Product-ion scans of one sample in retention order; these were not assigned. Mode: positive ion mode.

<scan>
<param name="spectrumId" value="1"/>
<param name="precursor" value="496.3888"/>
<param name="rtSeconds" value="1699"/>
<mz>494.251 496.386 479.370 493.261 105.074 295.224 95.076 327.229 283.171 441.345 480.352 329.284 494.451 325.282 331.220 362.268 427.344 477.289</mz>
<intensity>100 37 19 18 15 15 14 13 12 12 11 11 11 11 11 11 11 11</intensity>
</scan>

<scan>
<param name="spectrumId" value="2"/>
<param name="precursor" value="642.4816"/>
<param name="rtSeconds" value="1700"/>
<mz>255.231 625.447 642.474 626.451 256.233 387.300 627.455 640.435 415.253 343.273 399.237 431.320 257.230 388.288 459.277 300.265 299.241 625.691</mz>
<intensity>100 99 97 27 23 13 8 7 6 6 5 5 5 5 5 4 4 4</intensity>
</scan>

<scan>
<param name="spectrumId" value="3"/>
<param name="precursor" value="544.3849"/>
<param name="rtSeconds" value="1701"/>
<mz>544.379 291.229 401.216 335.249 526.406 107.069 541.384 289.247 292.254 273.208 119.044 485.347 445.370 542.345 415.228 542.474 133.108 402.238</mz>
<intensity>100 28 13 6 5 5 5 4 4 4 4 4 4 4 3 3 3 3</intensity>
</scan>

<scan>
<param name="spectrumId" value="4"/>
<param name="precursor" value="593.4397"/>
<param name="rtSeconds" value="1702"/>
<mz>591.378 349.253 407.301 117.087 291.230 415.323 575.091 408.299 97.054 433.343 465.363 578.379 556.314 557.401 540.414 576.382 109.026 262.180</mz>
<intensity>100 83 75 71 47 46 33 31 28 28 28 26 25 23 20 19 19 19</intensity>
</scan>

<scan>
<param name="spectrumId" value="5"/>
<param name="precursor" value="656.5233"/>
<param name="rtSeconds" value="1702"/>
<mz>656.517 638.510 639.501 459.275 621.479 511.439 512.441 272.152 628.514 640.509 641.486 273.149 622.478 611.492 100.072 654.465 513.443 460.281</mz>
<intensity>100 71 49 24 15 12 12 12 10 10 10 9 8 6 6 6 6 5</intensity>
</scan>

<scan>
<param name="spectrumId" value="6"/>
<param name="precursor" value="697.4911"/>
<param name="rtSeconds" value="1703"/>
<mz>697.485 285.273 329.304 305.740 695.483 133.080 353.215 309.188 694.477 689.510 327.760 523.428 296.192 617.345 688.986 441.277 265.182 349.771</mz>
<intensity>100 86 75 64 59 56 48 46 35 34 33 32 31 30 29 29 29 28</intensity>
</scan>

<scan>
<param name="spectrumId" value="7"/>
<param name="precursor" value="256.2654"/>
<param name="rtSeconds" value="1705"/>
<mz>256.264 95.078 140.049 101.037 97.060 254.145 116.099</mz>
<intensity>100 13 12 10 9 9 6</intensity>
</scan>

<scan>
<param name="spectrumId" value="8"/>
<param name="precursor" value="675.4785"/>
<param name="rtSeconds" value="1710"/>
<mz>663.450 383.137 607.385 439.207 495.263 327.073 285.277 329.300 412.291 133.082 673.505 563.506 353.217 664.446 551.326 317.702 397.241 286.279</mz>
<intensity>100 31 30 30 26 14 10 7 6 5 5 4 4 4 4 4 4 3</intensity>
</scan>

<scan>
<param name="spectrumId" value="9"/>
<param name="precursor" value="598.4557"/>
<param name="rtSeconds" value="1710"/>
<mz>255.232 598.458 545.417 581.420 339.264 387.307 582.423 596.359 595.361 256.225 596.571 340.268 546.404 415.262 383.296 583.404 105.059 563.381</mz>
<intensity>100 50 34 25 23 19 18 18 17 16 15 15 12 12 11 10 9 9</intensity>
</scan>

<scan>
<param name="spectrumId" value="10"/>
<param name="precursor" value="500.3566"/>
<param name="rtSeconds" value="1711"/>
<mz>500.360 291.230 498.311 292.231 335.252 315.184 358.204 463.337 357.165 368.286 441.324 486.262 467.333 485.345 273.177 497.312 105.062 397.268</mz>
<intensity>100 36 20 19 16 15 14 13 12 12 11 11 11 11 11 10 10 10</intensity>
</scan>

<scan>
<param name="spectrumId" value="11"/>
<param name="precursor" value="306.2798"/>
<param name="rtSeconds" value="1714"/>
<mz>306.282 105.069 107.075 289.251 101.076 121.011 277.183 137.086 103.042 288.275 304.286 106.074 291.240 91.049 132.059 149.007 292.230 109.109</mz>
<intensity>100 23 20 17 16 15 15 12 11 11 11 11 11 10 10 10 9 7</intensity>
</scan>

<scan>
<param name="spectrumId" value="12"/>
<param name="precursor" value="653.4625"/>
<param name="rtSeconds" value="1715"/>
<mz>355.260 285.275 329.296 353.209 651.429 117.089 515.237 637.473 537.488 356.282 371.225 373.320 327.753 397.245 635.405 265.161 479.391 330.307</mz>
<intensity>100 86 54 42 41 40 33 33 32 29 29 27 27 26 26 26 26 25</intensity>
</scan>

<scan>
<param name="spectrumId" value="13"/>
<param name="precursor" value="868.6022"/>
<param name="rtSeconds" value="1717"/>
<mz>664.464 665.455 496.264 663.449 495.260 440.213 439.210 608.375 122.091 666.459 552.347 609.396 551.323 553.332 384.135 498.267 441.217 497.264</mz>
<intensity>100 61 57 49 28 21 20 14 14 13 10 9 9 9 8 8 7 7</intensity>
</scan>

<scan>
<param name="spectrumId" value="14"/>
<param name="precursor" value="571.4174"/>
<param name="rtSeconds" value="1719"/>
<mz>371.235 455.321 553.425 372.233 456.344 407.298 571.420 117.098 349.252 115.067 465.361 299.256 291.220 518.164 283.171 569.326 292.235 296.223</mz>
<intensity>100 31 23 22 20 17 16 15 14 13 12 11 11 11 10 9 9 9</intensity>
</scan>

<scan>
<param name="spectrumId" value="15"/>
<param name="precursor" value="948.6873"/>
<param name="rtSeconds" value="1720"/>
<mz>101.058 591.608 573.577 735.643 592.599 753.645 552.448 633.412 440.301 270.173 289.214 592.721 555.584 449.348 611.588 566.420 753.894 906.584</mz>
<intensity>100 49 33 26 25 22 20 20 19 18 18 18 18 17 17 16 16 16</intensity>
</scan>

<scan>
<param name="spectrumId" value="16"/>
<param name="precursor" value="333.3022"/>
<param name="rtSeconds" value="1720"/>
<mz>333.301 331.238 119.124 139.064 272.142 299.131 270.834 316.270 107.077 109.090 133.094 305.287 302.195 130.171 295.901 290.183 286.163 289.684</mz>
<intensity>100 76 60 53 45 45 42 41 38 38 38 36 33 32 30 27 23 13</intensity>
</scan>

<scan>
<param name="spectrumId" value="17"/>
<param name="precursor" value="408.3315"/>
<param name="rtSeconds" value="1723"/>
<mz>105.066 392.303 391.322 122.090 261.206 103.077 277.192 406.260 206.147 243.237 375.281 389.218 106.070 111.128 374.302 377.036 133.093 285.136</mz>
<intensity>100 11 11 10 9 9 9 9 8 8 8 8 8 8 7 7 7 7</intensity>
</scan>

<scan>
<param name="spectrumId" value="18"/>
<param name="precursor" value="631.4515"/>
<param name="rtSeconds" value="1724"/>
<mz>413.380 414.379 329.300 395.366 285.277 133.086 353.211 309.194 265.159 479.388 327.757 396.376 305.758 485.291 287.172 629.530 415.244 435.358</mz>
<intensity>100 82 77 51 50 41 33 26 20 18 17 16 16 15 15 15 14 13</intensity>
</scan>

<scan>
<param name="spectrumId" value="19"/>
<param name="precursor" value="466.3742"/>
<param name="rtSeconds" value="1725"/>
<mz>255.230 256.235 257.225 105.065 95.078 464.392 449.342 107.080 387.320 299.264 450.348 133.077 433.318 283.171 343.288 434.355 319.255 298.182</mz>
<intensity>100 21 3 3 2 2 2 2 2 2 1 1 1 1 1 1 1 1</intensity>
</scan>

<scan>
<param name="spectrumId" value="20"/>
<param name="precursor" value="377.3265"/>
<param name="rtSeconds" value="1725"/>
<mz>255.223 375.279 342.262 119.080 109.097 299.259 340.991 262.128 359.328 364.228 360.255 103.079 300.736 335.279 345.210 257.239 358.248 273.051</mz>
<intensity>100 39 35 30 22 21 16 15 15 15 14 14 14 14 12 12 11 10</intensity>
</scan>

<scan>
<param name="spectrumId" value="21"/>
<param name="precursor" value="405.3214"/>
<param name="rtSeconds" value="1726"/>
<mz>255.239 256.235 403.305 369.290 299.276 121.100 130.017 316.149 357.245 211.180 265.174 343.322 266.217 377.337 269.196 318.213 313.280 341.261</mz>
<intensity>100 65 61 41 39 28 27 25 25 25 24 24 22 22 22 22 21 21</intensity>
</scan>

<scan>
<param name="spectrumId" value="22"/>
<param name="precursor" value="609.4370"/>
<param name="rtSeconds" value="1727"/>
<mz>285.273 286.278 329.296 607.386 495.300 309.196 591.348 327.192 573.339 354.223 330.307 443.337 607.516 109.098 606.405 353.246 418.308 606.485</mz>
<intensity>100 65 64 58 56 54 49 49 47 41 41 40 39 35 33 32 30 30</intensity>
</scan>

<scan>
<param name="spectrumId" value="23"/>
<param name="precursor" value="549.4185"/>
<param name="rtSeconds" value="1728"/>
<mz>117.090 291.223 547.390 349.244 285.248 465.335 408.285 407.295 292.223 115.071 344.184 385.325 299.270 412.252 532.357 331.211 95.083 119.087</mz>
<intensity>100 88 53 46 36 28 27 25 25 23 22 19 18 17 17 16 15 14</intensity>
</scan>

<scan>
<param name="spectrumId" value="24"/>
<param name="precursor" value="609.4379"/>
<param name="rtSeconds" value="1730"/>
<mz>329.298 285.273 309.194 397.247 133.085 353.216 330.311 607.422 117.087 503.309 275.227 283.171 327.766 485.284 591.372 592.368 327.196 416.269</mz>
<intensity>100 86 57 49 42 38 34 33 26 25 22 21 18 18 17 17 16 16</intensity>
</scan>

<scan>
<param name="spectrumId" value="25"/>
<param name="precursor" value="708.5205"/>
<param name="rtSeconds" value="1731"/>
<mz>663.450 664.453 439.204 495.264 383.137 440.205 607.388 496.265 665.459 608.389 327.078 384.143 551.325 497.277 307.110 441.213 552.339 666.447</mz>
<intensity>100 50 50 42 27 17 16 12 11 7 7 6 5 3 2 2 2 1</intensity>
</scan>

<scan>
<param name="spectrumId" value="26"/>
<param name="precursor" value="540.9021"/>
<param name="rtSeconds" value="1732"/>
<mz>538.586 523.415 339.246 285.243 507.393 538.351 270.315 505.394 539.322 433.357 327.193 299.263 305.257 333.243 117.083 423.327 353.278 279.221</mz>
<intensity>100 28 19 18 16 15 14 14 14 14 12 12 11 11 11 10 10 9</intensity>
</scan>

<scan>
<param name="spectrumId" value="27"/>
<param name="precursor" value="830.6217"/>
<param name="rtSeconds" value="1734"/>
<mz>830.618 814.611 813.579 332.241 355.276 331.233 815.595 157.121 115.068 535.469 423.328 270.810 816.557 390.287 407.315 101.086 449.343 313.283</mz>
<intensity>100 10 8 5 5 5 4 4 4 4 3 3 3 3 3 3 3 3</intensity>
</scan>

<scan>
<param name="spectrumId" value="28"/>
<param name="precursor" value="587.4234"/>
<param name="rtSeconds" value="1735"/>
<mz>285.273 309.181 353.214 329.301 133.080 371.232 330.316 547.334 297.244 307.184 391.354 571.415 417.348 485.283 313.258 503.301 295.689 327.209</mz>
<intensity>100 72 69 62 36 32 30 29 28 27 25 24 23 22 22 21 21 19</intensity>
</scan>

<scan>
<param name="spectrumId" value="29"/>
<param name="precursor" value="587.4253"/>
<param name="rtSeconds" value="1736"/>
<mz>285.278 329.299 353.220 133.089 585.501 427.308 309.193 89.051 459.262 330.307 441.249 117.093 485.296 585.354 573.361 415.258 397.255 567.461</mz>
<intensity>100 79 77 43 43 40 38 37 31 29 28 27 27 24 23 23 21 21</intensity>
</scan>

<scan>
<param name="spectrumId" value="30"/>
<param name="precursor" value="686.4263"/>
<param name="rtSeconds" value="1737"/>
<mz>686.435 666.449 667.455 441.210 498.280 442.216 610.388 684.477 384.158 386.151 497.286 684.843 684.675 329.083 554.338 339.242 117.084 549.431</mz>
<intensity>100 11 7 4 3 2 2 2 2 2 2 2 2 2 1 1 1 1</intensity>
</scan>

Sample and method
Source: Niallia circulans
Acquired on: micrOTOF-Q II
Preparation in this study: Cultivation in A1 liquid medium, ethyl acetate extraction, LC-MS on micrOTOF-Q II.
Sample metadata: medium: A1 liquid medium; material: culture extract; extract: ethyl acetate
Study: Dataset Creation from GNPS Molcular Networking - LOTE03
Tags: Marine, Bacteria
